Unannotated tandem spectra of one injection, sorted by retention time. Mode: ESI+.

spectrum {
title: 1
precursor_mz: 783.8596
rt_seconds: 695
M/Z	relative abundance
186.125	8
226.950	9
667.772	8
686.791	34
687.123	25
687.460	37
749.137	7
764.171	68
764.509	54
764.846	47
765.188	26
765.509	8
780.172	8
781.171	15
782.168	15
782.273	10
783.858	999
}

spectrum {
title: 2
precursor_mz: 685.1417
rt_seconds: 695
M/Z	relative abundance
117.093	556
380.237	542
389.248	999
409.264	454
447.284	614
467.311	440
496.327	415
505.330	440
525.345	457
554.866	399
621.412	614
661.451	437
667.443	999
667.779	872
668.113	446
679.445	554
680.452	440
681.803	506
682.812	429
}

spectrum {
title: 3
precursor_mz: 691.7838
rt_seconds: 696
M/Z	relative abundance
158.963	41
175.070	24
216.920	34
226.940	25
337.098	56
642.753	23
661.769	27
667.440	167
667.777	255
668.109	98
668.442	67
686.814	25
687.138	35
687.453	85
687.793	335
687.930	24
688.128	999
688.464	642
688.797	311
689.124	55
689.447	29
691.787	524
}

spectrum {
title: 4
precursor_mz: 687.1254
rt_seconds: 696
M/Z	relative abundance
686.118	41
686.454	53
686.791	885
687.125	999
687.460	632
}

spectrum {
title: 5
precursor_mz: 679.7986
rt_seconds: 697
M/Z	relative abundance
117.092	312
175.132	237
186.122	183
313.196	272
337.102	418
342.214	178
351.221	372
351.722	186
365.131	669
366.134	283
380.241	715
380.744	236
389.248	571
400.259	177
409.262	837
409.763	315
437.275	208
438.282	916
438.786	394
439.291	178
447.286	613
466.295	173
467.305	771
467.802	459
496.326	474
496.826	300
505.327	266
525.345	534
554.360	274
554.865	247
621.408	168
661.435	183
676.775	939
677.109	999
677.446	819
677.781	172
}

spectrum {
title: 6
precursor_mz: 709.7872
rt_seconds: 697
M/Z	relative abundance
216.923	21
365.131	80
366.140	22
686.118	30
686.456	24
686.790	829
687.125	999
687.460	584
687.793	269
688.127	149
688.461	42
706.136	25
706.473	36
707.145	27
707.480	22
708.160	21
}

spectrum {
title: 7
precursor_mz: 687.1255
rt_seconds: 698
M/Z	relative abundance
686.118	20
686.454	24
686.790	875
687.126	999
687.460	636
}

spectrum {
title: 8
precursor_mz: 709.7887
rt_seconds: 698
M/Z	relative abundance
365.129	63
686.115	21
686.454	34
686.790	895
687.125	999
687.460	636
687.794	277
688.128	97
688.460	44
706.471	39
707.153	42
708.158	21
}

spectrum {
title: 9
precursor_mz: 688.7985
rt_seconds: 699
M/Z	relative abundance
686.791	884
687.125	999
}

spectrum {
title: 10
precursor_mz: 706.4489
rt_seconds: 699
M/Z	relative abundance
226.948	20
365.133	69
686.453	32
686.791	999
687.124	939
687.460	574
687.795	202
688.131	57
}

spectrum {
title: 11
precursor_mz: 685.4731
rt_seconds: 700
M/Z	relative abundance
313.197	511
380.241	568
389.248	578
409.262	936
438.282	766
447.290	624
467.305	807
467.807	565
496.324	910
496.826	604
505.331	535
525.340	509
621.404	871
679.446	999
}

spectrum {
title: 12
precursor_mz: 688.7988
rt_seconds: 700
M/Z	relative abundance
686.791	859
687.125	999
}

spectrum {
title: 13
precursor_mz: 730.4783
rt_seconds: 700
M/Z	relative abundance
90.977	41
216.921	40
226.952	58
265.962	47
686.424	63
686.789	540
687.124	627
687.460	624
687.794	237
688.138	90
688.466	43
696.784	54
705.465	77
705.798	61
706.474	69
707.142	51
730.476	999
}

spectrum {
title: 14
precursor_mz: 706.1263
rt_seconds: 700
M/Z	relative abundance
226.950	39
365.131	77
686.120	24
686.790	975
687.038	28
687.126	999
687.459	529
687.796	201
688.128	63
688.464	27
706.136	181
}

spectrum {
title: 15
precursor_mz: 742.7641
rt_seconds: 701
M/Z	relative abundance
129.988	23
158.967	28
216.921	50
226.949	44
265.960	20
337.094	30
686.707	24
686.789	999
687.125	989
687.226	20
687.460	735
687.795	356
688.128	137
688.460	42
698.782	20
739.264	26
739.487	20
}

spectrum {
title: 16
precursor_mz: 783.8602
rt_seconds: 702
M/Z	relative abundance
216.921	6
265.956	7
496.319	8
525.336	5
686.791	37
687.124	56
687.456	33
687.804	9
688.121	12
764.174	13
764.519	14
764.851	9
778.816	6
781.174	6
782.180	9
782.271	5
783.860	999
}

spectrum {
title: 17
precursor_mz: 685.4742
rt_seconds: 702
M/Z	relative abundance
380.243	473
389.246	787
409.264	999
438.283	983
447.286	879
467.304	639
467.810	453
496.320	604
505.327	520
525.347	644
525.846	423
563.364	539
621.410	902
681.875	443
}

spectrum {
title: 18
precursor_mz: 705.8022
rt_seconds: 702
M/Z	relative abundance
365.131	87
686.791	999
687.126	914
687.460	611
687.796	279
688.130	82
688.460	27
705.800	533
}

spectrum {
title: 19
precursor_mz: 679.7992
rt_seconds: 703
M/Z	relative abundance
117.091	387
157.104	152
175.133	259
186.123	267
233.173	206
313.197	216
331.206	202
337.102	180
342.217	185
351.222	332
365.133	483
366.136	182
371.240	286
380.243	600
380.742	269
389.248	562
409.262	753
409.765	336
429.279	156
437.277	140
438.283	973
438.783	550
447.289	633
448.289	152
467.305	999
467.806	404
496.322	695
496.823	235
505.328	351
525.344	482
525.845	342
526.352	148
554.367	289
554.866	175
612.404	181
621.407	196
}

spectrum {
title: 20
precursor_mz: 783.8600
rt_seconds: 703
M/Z	relative abundance
158.963	8
216.923	5
496.324	9
686.791	30
687.132	37
687.464	17
687.791	7
764.180	8
764.515	11
764.857	6
781.170	7
782.172	10
783.861	999
}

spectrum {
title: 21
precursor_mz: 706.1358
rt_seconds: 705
M/Z	relative abundance
226.947	25
365.132	74
686.792	891
687.126	999
687.461	602
687.796	204
688.128	73
706.136	564
}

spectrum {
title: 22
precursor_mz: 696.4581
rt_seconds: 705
M/Z	relative abundance
158.962	53
170.966	20
185.117	21
218.920	28
261.107	23
337.109	22
379.234	19
437.273	30
445.271	37
447.291	20
554.363	20
680.792	40
681.119	40
681.463	38
681.789	23
692.782	24
693.122	33
696.458	999
}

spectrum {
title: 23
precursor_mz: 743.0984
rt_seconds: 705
M/Z	relative abundance
158.964	38
216.921	26
226.950	41
686.794	914
687.125	999
687.224	24
687.461	626
687.796	329
688.125	93
688.461	53
724.481	23
739.497	28
}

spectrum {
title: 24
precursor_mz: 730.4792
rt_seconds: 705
M/Z	relative abundance
129.988	89
158.963	44
216.918	46
226.952	106
365.138	59
686.435	116
686.792	865
687.127	962
687.461	631
687.802	290
688.125	145
688.459	65
700.457	37
700.800	42
705.468	230
705.801	283
706.145	217
706.476	79
706.808	102
730.475	999
}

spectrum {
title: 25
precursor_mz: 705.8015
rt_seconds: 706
M/Z	relative abundance
226.949	31
365.132	67
686.793	883
687.127	999
687.462	606
687.796	221
688.127	39
688.460	36
705.803	972
}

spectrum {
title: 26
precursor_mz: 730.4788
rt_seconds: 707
M/Z	relative abundance
90.978	45
158.963	83
184.887	38
216.922	40
226.951	96
265.958	55
337.104	64
409.722	48
686.429	74
686.792	730
687.128	729
687.461	559
687.804	271
688.122	36
705.464	239
705.799	259
706.132	367
706.471	360
706.813	133
707.143	70
707.479	41
730.482	999
}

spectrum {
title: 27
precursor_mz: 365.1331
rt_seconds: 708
M/Z	relative abundance
90.976	260
129.990	61
158.965	78
163.075	55
226.949	97
365.132	999
}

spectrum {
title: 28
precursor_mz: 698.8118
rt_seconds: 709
M/Z	relative abundance
129.989	22
158.963	37
226.950	69
337.103	24
467.306	25
680.784	66
681.128	62
681.455	43
696.126	712
696.457	999
696.794	526
697.129	300
}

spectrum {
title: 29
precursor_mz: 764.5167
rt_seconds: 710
M/Z	relative abundance
158.963	45
216.923	57
226.952	137
686.796	173
687.131	102
687.458	165
687.792	36
688.127	35
705.467	136
705.799	86
706.131	115
706.475	146
706.805	89
707.477	50
762.524	35
764.516	999
}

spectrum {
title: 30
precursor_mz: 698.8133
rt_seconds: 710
M/Z	relative abundance
115.075	32
129.989	41
158.964	30
226.948	48
371.240	21
379.239	23
379.735	25
408.257	27
438.283	43
447.286	34
466.292	33
467.307	24
495.316	39
496.322	20
525.335	25
603.395	23
680.789	51
681.130	62
681.452	32
696.123	669
696.458	999
696.794	646
697.127	199
}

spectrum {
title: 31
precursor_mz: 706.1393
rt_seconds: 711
M/Z	relative abundance
216.921	6
226.951	12
365.135	24
366.137	10
686.794	188
687.030	5
687.129	172
687.463	112
687.796	52
688.135	13
706.139	999
}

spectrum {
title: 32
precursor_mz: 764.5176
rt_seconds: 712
M/Z	relative abundance
90.976	48
129.987	51
158.965	174
216.920	80
226.950	147
255.935	51
261.116	51
365.129	52
686.788	194
687.125	184
687.459	56
687.804	53
705.466	139
705.800	62
706.141	190
706.474	156
706.816	107
707.144	67
764.514	999
}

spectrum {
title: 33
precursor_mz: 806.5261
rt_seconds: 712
M/Z	relative abundance
158.964	57
216.924	53
226.951	78
265.964	27
686.802	61
687.125	130
687.460	48
687.797	35
705.470	27
705.808	48
706.130	65
706.481	59
706.800	37
783.427	30
783.529	867
783.640	31
783.754	31
783.864	999
784.194	679
784.536	365
784.864	175
785.193	62
802.539	80
802.889	75
803.207	152
803.547	42
}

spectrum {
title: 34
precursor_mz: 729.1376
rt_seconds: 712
M/Z	relative abundance
106.968	39
117.961	33
158.963	63
226.950	108
255.933	32
265.959	51
337.103	38
685.431	96
686.429	50
686.799	179
687.127	187
687.463	154
687.793	77
688.467	44
705.470	266
705.807	154
706.140	999
706.476	866
706.809	606
707.143	355
707.477	152
708.144	36
710.793	38
711.129	33
725.818	36
727.481	33
}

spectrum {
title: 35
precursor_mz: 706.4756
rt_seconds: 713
M/Z	relative abundance
226.952	7
365.133	15
686.795	87
687.130	100
687.462	55
687.798	31
688.131	8
706.475	999
}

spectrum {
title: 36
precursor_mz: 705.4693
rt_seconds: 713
M/Z	relative abundance
216.921	13
226.951	53
304.979	11
365.134	84
366.140	17
409.266	11
437.282	15
438.274	19
445.275	12
467.310	16
686.796	296
687.130	294
687.462	186
687.799	54
688.135	15
688.989	12
690.964	13
705.469	999
}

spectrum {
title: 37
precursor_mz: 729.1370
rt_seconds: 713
M/Z	relative abundance
90.979	35
107.969	24
226.954	58
265.967	36
685.428	84
686.437	45
686.798	115
687.120	90
687.463	123
705.469	148
705.808	207
706.140	794
706.476	999
706.807	660
707.143	222
707.478	96
707.823	25
726.153	31
}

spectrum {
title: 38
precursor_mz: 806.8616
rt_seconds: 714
M/Z	relative abundance
226.953	68
265.961	45
290.968	29
337.101	30
686.793	77
687.125	63
687.459	37
687.807	50
688.131	31
706.136	93
706.475	42
706.812	37
707.480	26
763.834	36
783.530	904
783.864	999
784.197	660
784.536	282
784.764	26
784.867	165
785.205	82
785.536	28
803.201	83
803.547	99
803.878	47
}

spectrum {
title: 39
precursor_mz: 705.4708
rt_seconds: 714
M/Z	relative abundance
117.091	19
158.965	18
226.951	58
313.195	14
351.223	20
365.135	94
366.145	18
409.264	15
438.286	28
505.334	20
554.867	14
621.414	15
686.795	230
687.129	263
687.461	106
687.799	61
688.135	14
703.485	16
705.470	999
}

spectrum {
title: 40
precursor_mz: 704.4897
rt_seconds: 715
M/Z	relative abundance
158.965	158
226.950	407
244.169	108
265.962	121
337.109	100
365.134	457
380.242	115
409.270	109
409.769	100
438.287	109
496.837	163
686.795	999
687.130	784
687.468	282
687.797	199
701.240	130
701.480	116
}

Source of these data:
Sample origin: Homo sapiens
Instrument: maXis
Method: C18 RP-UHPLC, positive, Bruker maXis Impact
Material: rectal swab
Treatment: before probiotic supplement
Clinical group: pregnant
Data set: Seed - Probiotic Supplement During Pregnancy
